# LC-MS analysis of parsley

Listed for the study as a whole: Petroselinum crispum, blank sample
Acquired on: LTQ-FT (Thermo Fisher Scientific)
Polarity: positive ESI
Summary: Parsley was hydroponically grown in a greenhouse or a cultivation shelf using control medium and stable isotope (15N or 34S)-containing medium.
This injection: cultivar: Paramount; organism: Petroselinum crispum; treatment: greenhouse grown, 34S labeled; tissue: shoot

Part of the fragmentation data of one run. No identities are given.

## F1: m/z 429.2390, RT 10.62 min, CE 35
strong (>30%): 383.018 411.362 344.884
medium (5-30%): 315.001 342.830 299.017 368.951 360.701 133.079 283.187 388.029 241.012 356.083 399.226 187.050 341.058 171.087 367.194 329.947 365.125
weak (<5%): 336.311 418.041 229.152 185.188 232.919 329.199 318.790 300.233

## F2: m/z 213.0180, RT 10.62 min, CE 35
strong (>30%): 195.090 166.881
medium (5-30%): 192.012 172.033 171.038 135.079 177.152 185.183 152.911 194.082 88.124 203.998
weak (<5%): 127.075 128.970 184.210 104.958 141.934 126.057 125.112 157.111 183.186 143.166 195.873 164.867 86.943 109.069 131.003 101.030

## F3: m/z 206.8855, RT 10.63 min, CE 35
strong (>30%): 189.115 151.018 176.052
medium (5-30%): 176.864 131.026 147.060 179.141 161.020 144.890 132.947 165.081 175.077 120.962 188.038 106.970 149.090 190.826 192.081 165.934 105.071 113.045 132.166
weak (<5%): 179.980 119.096 128.922 192.988 129.942 162.939

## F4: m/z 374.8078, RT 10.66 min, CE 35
strong (>30%): 290.819
medium (5-30%): 222.905
weak (<5%): 207.036

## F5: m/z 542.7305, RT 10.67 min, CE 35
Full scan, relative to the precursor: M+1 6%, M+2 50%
strong (>30%): 458.551
medium (5-30%): 290.779 374.733

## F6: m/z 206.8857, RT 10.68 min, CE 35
strong (>30%): 189.044 179.159 151.015
medium (5-30%): 165.184 191.045 188.115 161.185 132.983 177.123 176.097 178.089 162.898 113.008 105.075 108.124 117.035 144.044 136.831

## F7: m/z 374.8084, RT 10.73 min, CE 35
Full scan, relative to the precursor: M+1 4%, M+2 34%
strong (>30%): 290.728
weak (<5%): 223.059

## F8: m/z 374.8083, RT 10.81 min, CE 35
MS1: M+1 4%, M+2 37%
strong (>30%): 290.723
weak (<5%): 223.061

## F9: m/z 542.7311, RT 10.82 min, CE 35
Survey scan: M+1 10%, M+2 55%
strong (>30%): 458.526
medium (5-30%): 290.769 374.594

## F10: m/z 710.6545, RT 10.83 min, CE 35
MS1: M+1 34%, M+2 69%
strong (>30%): 542.403
medium (5-30%): 458.679 626.535
weak (<5%): 290.905 625.891 457.935

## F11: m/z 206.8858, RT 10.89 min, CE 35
strong (>30%): 122.846

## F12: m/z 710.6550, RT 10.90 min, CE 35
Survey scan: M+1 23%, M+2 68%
strong (>30%): 542.451 626.481
medium (5-30%): 458.545 290.805
weak (<5%): 374.657 624.337 558.510 642.562

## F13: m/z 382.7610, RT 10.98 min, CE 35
strong (>30%): 298.728
weak (<5%): 296.819 214.936

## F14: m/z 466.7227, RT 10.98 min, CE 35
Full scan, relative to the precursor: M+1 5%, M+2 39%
strong (>30%): 382.666
weak (<5%): 380.705

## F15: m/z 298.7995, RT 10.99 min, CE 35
strong (>30%): 214.843
weak (<5%): 212.898

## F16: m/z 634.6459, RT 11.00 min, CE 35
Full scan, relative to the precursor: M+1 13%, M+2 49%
strong (>30%): 550.473
medium (5-30%): 466.665 382.754
weak (<5%): 548.506 464.561 592.634

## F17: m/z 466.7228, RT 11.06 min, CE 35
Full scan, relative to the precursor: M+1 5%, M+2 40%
strong (>30%): 382.663
weak (<5%): 380.674

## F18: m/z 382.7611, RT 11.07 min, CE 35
strong (>30%): 298.820
weak (<5%): 296.742 214.935

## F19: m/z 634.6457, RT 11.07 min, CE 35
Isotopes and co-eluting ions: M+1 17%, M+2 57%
strong (>30%): 550.496 466.663
medium (5-30%): 382.770
weak (<5%): 548.446

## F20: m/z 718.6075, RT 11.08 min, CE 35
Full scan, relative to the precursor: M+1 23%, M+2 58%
strong (>30%): 634.371
medium (5-30%): 550.661
weak (<5%): 466.710 632.472 550.042

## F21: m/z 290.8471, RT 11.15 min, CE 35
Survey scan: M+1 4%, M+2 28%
strong (>30%): 206.798
weak (<5%): 122.818

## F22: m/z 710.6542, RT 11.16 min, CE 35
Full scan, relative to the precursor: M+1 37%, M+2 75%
strong (>30%): 542.524 625.784
medium (5-30%): 626.674 541.825 604.393 623.885
weak (<5%): 650.597 539.934 457.933 290.742 664.354 544.549 646.470

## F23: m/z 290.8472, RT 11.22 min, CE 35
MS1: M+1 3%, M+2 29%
strong (>30%): 206.797
weak (<5%): 122.897

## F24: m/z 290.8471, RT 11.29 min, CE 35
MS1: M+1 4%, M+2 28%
strong (>30%): 206.779
weak (<5%): 122.872

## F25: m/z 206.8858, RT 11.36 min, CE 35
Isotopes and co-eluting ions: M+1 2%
strong (>30%): 122.813

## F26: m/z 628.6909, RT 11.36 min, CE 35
strong (>30%): 544.675 543.990
medium (5-30%): 542.482 582.638 460.791 460.191 458.166
weak (<5%): 585.230 462.726 488.860 459.083 208.980 492.556

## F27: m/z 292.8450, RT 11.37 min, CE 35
strong (>30%): 208.750 206.876
weak (<5%): 122.830 124.977

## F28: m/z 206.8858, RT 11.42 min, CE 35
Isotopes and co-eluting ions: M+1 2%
strong (>30%): 122.781

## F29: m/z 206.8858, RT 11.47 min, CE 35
strong (>30%): 122.802

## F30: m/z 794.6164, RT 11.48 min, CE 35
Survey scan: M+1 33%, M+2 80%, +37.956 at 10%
strong (>30%): 542.435 710.335 626.387
medium (5-30%): 458.670 709.491 290.866
weak (<5%): 458.027 543.127
